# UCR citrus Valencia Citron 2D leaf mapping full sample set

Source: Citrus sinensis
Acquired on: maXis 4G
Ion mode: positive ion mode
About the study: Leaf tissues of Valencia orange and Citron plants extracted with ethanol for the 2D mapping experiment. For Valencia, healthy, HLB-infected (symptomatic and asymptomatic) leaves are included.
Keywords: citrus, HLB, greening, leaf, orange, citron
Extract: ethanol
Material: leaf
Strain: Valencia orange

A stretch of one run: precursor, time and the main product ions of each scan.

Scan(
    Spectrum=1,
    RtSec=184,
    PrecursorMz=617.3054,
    productMz=[97.065,146.057,147.030,148.058,160.086,161.075,187.110,193.054,209.117,216.094,231.172,253.110,268.098,291.102,329.956,363.087,413.195,450.171,490.131,520.683,540.010,559.163,567.650,574.674,599.138,611.786,615.263,617.304],
    rel_int=[10,9,8,9,9,8,8,9,7,7,8,9,9,9,8,11,8,8,8,9,11,9,9,8,8,9,13,100]
)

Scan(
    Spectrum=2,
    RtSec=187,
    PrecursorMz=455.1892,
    productMz=[122.105,135.090,137.088,145.053,165.100,165.130,175.133,191.143,219.023,219.127,241.081,241.196,257.074,269.133,279.125,283.085,286.125,313.147,322.660,351.139,369.159,370.146,379.034,382.262,403.222,417.803,452.234,455.187],
    rel_int=[6,7,5,7,6,5,7,5,5,6,5,6,6,5,6,5,7,9,5,15,83,11,6,5,6,6,6,100]
)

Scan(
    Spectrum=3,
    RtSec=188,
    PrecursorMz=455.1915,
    productMz=[133.085,133.099,177.054,187.113,188.115,191.143,193.085,201.040,209.160,212.986,213.156,215.056,235.125,237.079,279.096,295.149,333.098,351.149,355.127,369.106,369.154,370.158,373.150,389.165,412.142,436.139,453.173,455.190],
    rel_int=[3,4,6,4,3,8,4,4,4,3,4,4,4,4,5,5,6,4,3,6,43,11,5,4,4,3,4,100]
)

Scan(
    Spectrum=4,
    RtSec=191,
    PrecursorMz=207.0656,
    productMz=[91.053,119.039,121.041,143.953,147.048,148.048,149.025,162.094,164.153,175.040,179.069,207.064],
    rel_int=[8,9,7,5,17,9,9,7,9,49,9,100]
)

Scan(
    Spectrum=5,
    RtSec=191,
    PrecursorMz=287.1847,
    productMz=[140.987,145.033,177.060,177.138,178.998,207.066,211.169,215.020,218.034,285.178,287.186],
    rel_int=[8,8,7,14,10,7,8,8,9,16,100]
)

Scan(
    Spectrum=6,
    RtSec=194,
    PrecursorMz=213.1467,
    productMz=[84.962,97.035,109.101,125.984,129.049,130.071,144.000,167.146,168.076,171.954,195.138,202.069,213.145],
    rel_int=[9,11,13,11,10,11,12,14,9,7,15,14,100]
)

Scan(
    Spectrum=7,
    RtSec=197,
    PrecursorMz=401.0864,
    productMz=[103.071,105.036,106.040,157.015,159.113,170.076,179.138,181.097,183.127,186.995,187.026,208.100,260.029,260.051,266.996,277.221,291.069,305.261,311.022,315.094,317.064,318.071,338.011,349.112,351.131,371.115,372.070,391.228],
    rel_int=[8,13,12,10,8,10,8,11,7,9,10,7,11,10,7,8,21,8,8,8,100,21,11,8,8,10,22,9]
)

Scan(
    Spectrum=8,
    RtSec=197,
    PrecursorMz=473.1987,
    productMz=[80.056,89.038,99.044,105.033,124.077,133.085,133.102,149.022,166.051,173.102,177.041,177.055,207.068,225.132,235.134,246.997,252.129,293.064,317.071,326.164,327.147,330.066,345.103,384.141,419.280,421.015,458.309,473.197],
    rel_int=[14,7,7,15,8,9,7,8,7,10,15,13,13,9,7,7,9,8,10,10,8,10,7,9,7,9,7,100]
)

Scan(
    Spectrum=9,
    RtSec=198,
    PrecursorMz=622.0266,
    productMz=[121.064,147.043,163.068,175.043,176.044,207.066,208.067,228.075,249.077,263.168,273.148,317.070,320.188,323.144,331.951,340.203,346.974,353.979,357.259,370.108,375.119,395.068,453.225,475.181,535.269,539.997,578.320,622.022],
    rel_int=[16,20,12,22,12,62,17,16,11,12,15,29,11,18,12,11,18,12,11,12,11,11,13,12,11,18,12,100]
)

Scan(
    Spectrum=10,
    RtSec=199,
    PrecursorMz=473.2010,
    productMz=[119.088,121.096,145.027,155.099,163.035,171.117,177.056,178.059,179.065,191.146,257.109,258.138,264.016,266.121,270.097,279.040,312.154,313.043,345.162,350.021,390.109,415.712,418.128,418.188,423.212,463.665,471.181,473.200],
    rel_int=[2,3,8,3,3,2,16,2,2,7,4,3,3,2,2,2,2,3,2,2,3,3,4,2,3,4,6,100]
)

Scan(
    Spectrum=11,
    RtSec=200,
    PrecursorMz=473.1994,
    productMz=[102.068,117.032,139.046,141.061,145.028,146.030,147.039,150.093,155.082,177.055,191.119,197.019,205.159,216.976,229.985,241.099,269.157,284.114,285.010,287.807,315.935,357.077,404.133,429.221,452.182,471.186,471.273,473.201],
    rel_int=[4,3,4,4,4,3,3,3,5,26,4,5,3,4,3,5,5,3,4,3,3,4,4,3,4,17,4,100]
)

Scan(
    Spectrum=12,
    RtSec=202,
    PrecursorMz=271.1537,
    productMz=[81.069,95.083,97.057,107.089,108.887,133.103,135.080,145.030,147.117,150.974,172.029,178.190,184.001,197.079,201.002,210.183,213.005,213.133,227.211,247.006,263.005,269.136,271.152],
    rel_int=[20,11,9,9,6,13,12,10,10,9,12,6,9,10,5,9,7,12,11,7,7,8,100]
)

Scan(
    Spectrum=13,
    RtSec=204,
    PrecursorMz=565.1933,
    productMz=[85.029,125.095,129.058,130.039,153.017,155.118,177.059,178.051,186.031,189.057,189.108,211.074,227.127,257.033,257.080,283.213,299.083,308.095,318.091,319.098,320.092,320.137,369.251,378.215,404.181,418.125,419.144,499.239],
    rel_int=[17,7,7,7,10,11,27,9,6,6,6,6,7,7,100,7,8,6,7,8,8,8,7,7,8,7,12,9]
)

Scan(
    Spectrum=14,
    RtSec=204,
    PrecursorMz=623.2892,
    productMz=[93.072,161.131,163.060,207.144,281.176,282.179,299.186,443.235,621.321],
    rel_int=[4,5,6,7,100,15,6,5,7]
)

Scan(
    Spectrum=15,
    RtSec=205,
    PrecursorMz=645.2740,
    productMz=[89.064,97.029,127.034,173.090,178.063,187.110,217.083,255.145,262.042,282.180,299.189,307.028,319.319,322.158,328.146,331.119,365.105,371.112,421.132,439.203,447.124,451.158,483.222,491.185,642.309,643.246,643.716,645.273],
    rel_int=[2,2,2,3,3,2,2,3,3,5,2,3,3,3,2,9,2,2,3,3,3,2,10,2,3,4,3,100]
)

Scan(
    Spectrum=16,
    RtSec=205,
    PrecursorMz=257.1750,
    productMz=[113.095,144.067,163.146,165.126,171.087,195.145,221.073,222.161,257.173],
    rel_int=[8,8,6,5,7,5,9,6,100]
)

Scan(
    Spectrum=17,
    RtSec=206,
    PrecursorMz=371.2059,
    productMz=[145.100,168.036,171.042,174.056,188.935,190.165,205.078,206.059,207.062,208.070,225.016,232.094,237.137,265.089,281.136,297.070,303.111,311.169,315.144,329.385,330.157,333.163,334.208,347.081,351.114,353.265,369.202,371.207],
    rel_int=[7,8,7,10,6,10,8,10,15,5,6,6,10,5,5,7,7,5,5,12,8,6,8,5,4,10,7,100]
)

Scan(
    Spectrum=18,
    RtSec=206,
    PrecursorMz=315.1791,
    productMz=[119.076,125.060,149.062,167.000,177.049,184.056,184.998,234.030,255.020,255.152,260.967,279.044,313.161,315.177],
    rel_int=[3,4,11,6,2,4,3,4,3,3,2,5,3,100]
)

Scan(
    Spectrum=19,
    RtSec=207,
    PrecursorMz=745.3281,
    productMz=[123.045,142.099,167.070,169.097,174.055,202.052,212.138,238.060,243.088,262.113,279.145,316.127,327.238,360.218,385.207,413.182,414.187,480.196,507.264,549.238,560.253,646.288,648.275,674.299,717.342,718.335,728.331,745.330],
    rel_int=[3,2,2,3,8,4,4,2,3,4,2,3,2,3,2,5,4,2,3,3,3,3,3,2,3,3,3,100]
)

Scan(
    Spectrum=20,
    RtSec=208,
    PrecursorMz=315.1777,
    productMz=[105.032,129.065,147.029,149.062,149.100,175.148,177.056,239.087,294.985,313.165,315.180],
    rel_int=[8,4,4,9,6,3,5,6,3,5,100]
)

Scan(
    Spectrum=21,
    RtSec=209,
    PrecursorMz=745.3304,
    productMz=[93.068,128.073,174.055,196.080,202.048,205.095,212.138,287.054,288.134,289.135,316.131,321.106,328.129,333.058,385.240,413.174,463.193,532.258,597.229,620.297,646.300,674.279,674.305,675.298,691.999,717.327,743.409,745.334],
    rel_int=[7,8,18,6,18,7,7,7,6,6,23,7,7,6,6,7,7,8,6,7,6,6,7,8,8,25,9,100]
)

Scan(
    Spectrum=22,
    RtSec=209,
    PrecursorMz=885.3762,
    productMz=[118.072,137.062,146.057,157.103,160.006,199.131,207.072,216.070,231.083,232.066,237.086,243.111,260.106,276.074,284.135,286.157,294.130,312.132,330.146,331.150,340.137,385.129,385.182,579.251,607.199,868.357,882.560,885.373],
    rel_int=[8,7,9,18,6,5,6,5,9,7,7,6,8,8,7,9,6,14,37,12,6,8,9,6,7,6,6,100]
)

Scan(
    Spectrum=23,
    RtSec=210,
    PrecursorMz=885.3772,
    productMz=[121.076,146.062,147.065,157.099,168.092,177.056,187.132,188.127,208.068,216.109,232.111,258.125,259.072,261.132,293.130,301.133,304.166,312.140,330.143,375.170,379.221,385.190,450.074,466.236,578.078,629.319,851.306,885.379],
    rel_int=[9,33,12,26,12,14,9,12,11,9,13,9,11,9,9,9,9,24,13,12,10,13,8,11,10,11,9,100]
)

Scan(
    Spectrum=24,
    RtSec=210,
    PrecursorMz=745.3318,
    productMz=[143.068,147.073,169.121,177.057,181.056,205.104,206.077,207.072,262.116,288.146,295.066,338.155,365.218,388.138,405.163,406.147,413.183,423.096,423.156,575.725,666.246,669.305,691.972,717.335,718.332,730.268,743.219,745.326],
    rel_int=[6,7,6,11,12,6,7,9,17,7,7,10,8,10,10,8,14,7,8,8,7,8,9,33,15,7,11,100]
)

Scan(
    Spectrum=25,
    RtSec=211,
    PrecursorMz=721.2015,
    productMz=[119.050,147.040,153.021,175.042,176.046,177.059,179.071,207.067,241.195,316.049],
    rel_int=[9,12,4,16,4,8,6,100,5,4]
)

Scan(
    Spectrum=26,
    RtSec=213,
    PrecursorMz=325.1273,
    productMz=[95.086,96.088,112.990,121.101,129.090,137.157,139.114,142.991,145.100,149.045,158.999,175.142,179.139,190.997,205.072,213.149,219.055,222.976,227.098,266.162,280.121,290.219,305.250,307.152,309.056,325.132],
    rel_int=[5,11,12,9,7,5,8,9,13,11,8,11,11,11,16,8,11,6,15,9,8,8,9,8,5,100]
)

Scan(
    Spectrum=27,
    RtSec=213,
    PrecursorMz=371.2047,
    productMz=[154.066,166.079,183.035,192.048,207.066,272.094,278.134,284.185,312.072,327.117,329.132,336.158,343.253,353.078,353.198,361.091,362.049,369.185,371.205],
    rel_int=[7,12,7,7,33,9,10,6,10,10,7,3,6,16,8,12,7,6,100]
)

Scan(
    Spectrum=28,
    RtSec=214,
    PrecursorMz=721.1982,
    productMz=[119.048,145.098,175.039,177.055,179.074,207.068,208.068],
    rel_int=[6,4,24,6,5,100,11]
)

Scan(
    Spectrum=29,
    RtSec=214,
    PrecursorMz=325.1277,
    productMz=[89.025,117.091,121.101,125.003,127.041,129.019,134.063,134.107,148.120,158.998,173.014,177.011,177.054,181.104,198.994,203.039,205.078,207.118,210.085,269.152,287.236,290.186,306.150,307.271,315.150,316.150,323.145,325.128],
    rel_int=[8,6,6,5,8,6,7,5,6,7,8,6,6,7,6,7,5,6,8,9,5,5,7,5,6,5,5,100]
)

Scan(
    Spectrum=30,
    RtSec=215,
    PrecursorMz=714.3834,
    productMz=[139.039,142.079,169.136,177.057,181.099,193.091,197.129,207.069,221.098,238.115,245.126,280.162,294.153,322.142,347.079,360.194,400.099,405.127,417.216,455.228,500.256,518.273,597.314,687.386,696.378,697.371,700.335,714.388],
    rel_int=[7,7,22,10,7,7,32,21,8,11,8,10,14,10,10,17,8,14,11,7,14,15,11,7,18,11,7,100]
)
